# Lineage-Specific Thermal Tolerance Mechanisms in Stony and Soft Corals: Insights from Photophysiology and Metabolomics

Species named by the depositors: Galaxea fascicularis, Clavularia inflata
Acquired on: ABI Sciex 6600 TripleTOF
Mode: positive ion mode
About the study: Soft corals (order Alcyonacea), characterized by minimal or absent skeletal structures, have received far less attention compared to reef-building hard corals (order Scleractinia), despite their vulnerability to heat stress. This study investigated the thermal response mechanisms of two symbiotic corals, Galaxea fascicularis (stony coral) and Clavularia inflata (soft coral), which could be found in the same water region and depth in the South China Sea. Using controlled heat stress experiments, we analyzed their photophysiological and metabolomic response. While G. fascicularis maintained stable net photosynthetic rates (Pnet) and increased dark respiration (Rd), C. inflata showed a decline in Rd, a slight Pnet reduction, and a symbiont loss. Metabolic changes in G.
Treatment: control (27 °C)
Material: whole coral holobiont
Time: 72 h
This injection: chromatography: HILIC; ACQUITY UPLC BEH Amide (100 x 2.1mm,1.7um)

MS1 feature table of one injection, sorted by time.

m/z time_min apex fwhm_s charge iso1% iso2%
156.066 0.59 4.7e6 5 - - -
227.179 0.59 3.1e6 6 - - -
242.102 0.60 1.3e7 3 - - -
326.122 0.60 1.1e7 3 - - -
269.226 0.60 9.3e6 2 - - -
443.352 0.60 9.2e6 3 - - -
642.248 0.60 7.7e6 10 - - -
114.055 0.60 7.1e6 7 - - -
294.097 0.60 5.7e6 6 - - -
468.161 0.60 5.7e6 5 - - -
283.206 0.60 5.3e6 8 - - -
612.240 0.60 5.0e6 9 - - -
117.066 0.60 4.7e6 3 - - -
214.071 0.60 4.3e6 7 - - -
448.172 0.61 1.6e7 2 - - -
578.175 0.61 1.6e7 3 - - -
765.283 0.61 1.4e7 3 - - -
598.225 0.61 1.4e7 3 - - -
478.219 0.61 1.2e7 3 - - -
119.086 0.61 1.1e7 4 - - -
644.230 0.61 9.2e6 4 - - -
649.236 0.61 8.0e6 3 - - -
451.342 0.61 7.9e6 4 - - -
281.190 0.61 4.1e6 5 - - -
460.230 0.62 1.5e7 2 - - -
564.159 0.62 1.4e7 3 - - -
434.156 0.62 1.2e7 5 - - -
440.166 0.62 1.1e7 3 - - -
321.108 0.62 1.1e7 7 - - -
105.070 0.62 9.1e6 7 - - -
402.130 0.62 7.6e6 7 - - -
217.024 0.62 6.1e6 8 - - -
189.029 0.63 1.4e7 4 - - -
217.061 0.63 1.2e7 4 - - -
396.140 0.63 1.1e7 3 - - -
249.087 0.63 1.1e7 4 - - -
635.220 0.63 8.5e6 5 - - -
171.019 0.63 6.1e6 3 - - -
231.040 0.64 1.4e7 3 - - -
235.071 0.64 1.4e7 3 - - -
355.114 0.64 1.4e7 3 - - -
219.040 0.64 1.3e7 4 - - -
293.077 0.64 1.2e7 3 - - -
291.061 0.64 1.2e7 3 - - -
175.050 0.64 1.0e7 5 - - -
261.087 0.64 1.0e7 3 - - -
628.234 0.64 9.9e6 5 - - -
203.045 0.64 9.0e6 4 - - -
364.150 0.64 9.0e6 9 - - -
539.235 0.64 8.4e6 8 - - -
205.061 0.64 8.1e6 4 - - -
201.029 0.64 7.5e6 9 - - -
363.228 0.64 6.7e6 3 - - -
426.187 0.64 5.4e6 5 - - -
263.103 0.64 5.1e6 4 - - -
221.056 0.64 4.6e6 3 - - -
262.217 0.64 4.6e6 5 - - -
122.024 0.64 4.1e6 7 - - -
109.101 0.64 3.9e6 7 - - -
455.316 0.64 3.8e6 4 - - -
187.148 0.64 3.6e6 5 - - -
379.134 0.64 3.2e6 3 - - -
414.151 0.66 1.5e7 5 - - -
500.361 0.66 1.4e7 3 - - -
154.050 0.66 1.4e7 4 - - -
276.108 0.66 1.3e7 4 - - -
323.088 0.66 1.3e7 5 - - -
126.055 0.66 1.3e7 5 - - -
423.326 0.66 1.3e7 5 - - -
762.557 0.66 1.1e7 3 - - -
522.374 0.66 1.1e7 3 - - -
475.342 0.66 1.1e7 2 - - -
328.103 0.66 1.0e7 2 - - -
388.172 0.66 1.0e7 3 - - -
538.374 0.66 1.0e7 2 - - -
419.166 0.66 1.0e7 4 - - -
365.268 0.66 9.7e6 3 - - -
478.348 0.66 9.6e6 2 - - -
404.166 0.66 9.1e6 3 - - -
350.134 0.66 9.1e6 3 - - -
285.221 0.66 9.0e6 9 - - -
285.108 0.66 8.1e6 5 - - -
512.188 0.66 8.0e6 5 - - -
205.122 0.66 8.0e6 4 - - -
456.334 0.66 7.9e6 3 2 81 -
394.161 0.66 7.5e6 3 - - -
319.227 0.66 7.1e6 3 - - -
267.211 0.66 7.0e6 6 - - -
387.139 0.66 6.9e6 5 - - -
161.133 0.66 6.8e6 3 - - -
567.230 0.66 6.6e6 7 - - -
253.082 0.66 6.4e6 6 - - -
201.164 0.66 6.3e6 8 - - -
239.103 0.66 6.3e6 3 - - -
171.117 0.66 6.1e6 7 - - -
193.061 0.66 5.9e6 3 - - -
84.045 0.66 5.7e6 3 - - -
421.309 0.66 5.7e6 3 - - -
528.258 0.66 5.5e6 2 - - -
259.206 0.66 5.4e6 3 - - -
